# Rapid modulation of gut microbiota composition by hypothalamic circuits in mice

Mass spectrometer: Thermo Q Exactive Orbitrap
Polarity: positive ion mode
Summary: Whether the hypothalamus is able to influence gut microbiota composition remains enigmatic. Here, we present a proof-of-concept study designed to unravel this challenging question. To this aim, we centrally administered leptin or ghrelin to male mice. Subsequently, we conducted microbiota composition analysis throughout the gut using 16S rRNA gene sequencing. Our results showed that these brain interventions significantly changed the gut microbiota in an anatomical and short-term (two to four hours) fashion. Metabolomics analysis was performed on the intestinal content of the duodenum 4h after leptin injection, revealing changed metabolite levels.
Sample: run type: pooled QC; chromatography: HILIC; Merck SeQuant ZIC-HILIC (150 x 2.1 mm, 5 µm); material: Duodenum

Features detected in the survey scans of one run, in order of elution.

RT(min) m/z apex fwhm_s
5.61 204.113 4.2e4 16
5.61 126.021 2.9e4 32
5.67 245.186 2.1e5 16
5.67 162.102 1.3e5 16
5.67 470.347 1.3e5 23
5.67 393.282 2.7e4 16
5.67 68.045 2.3e4 46
5.72 150.091 4.5e5 16
5.72 498.324 3.3e5 16
5.72 357.213 3.4e4 36
5.72 472.277 3.1e4 20
5.78 84.057 6.0e5 20
5.78 83.058 5.5e5 46
5.78 358.295 2.2e5 13
5.78 356.279 1.9e5 13
5.78 444.332 1.4e5 13
5.78 366.264 1.3e5 16
5.78 190.050 1.2e5 13
5.78 593.334 7.7e4 16
5.78 95.057 5.5e4 169
5.78 842.625 3.7e4 13
5.83 492.186 2.9e5 13
5.83 519.310 2.2e5 16
5.83 410.104 1.3e5 16
5.83 277.158 7.8e4 16
5.83 442.316 6.6e4 16
5.88 342.263 5.5e5 20
5.88 548.336 5.4e5 16
5.88 102.128 5.3e5 10
5.88 496.272 4.4e5 16
5.88 534.310 2.2e5 13
5.88 264.159 9.6e4 16
5.88 132.826 8.1e4 13
5.88 478.262 7.1e4 16
5.88 187.098 5.6e4 13
5.88 279.170 3.0e4 13
5.88 158.118 2.3e4 82
5.88 260.124 2.3e4 13
5.94 84.057 8.0e5 26
5.94 67.042 3.3e5 26
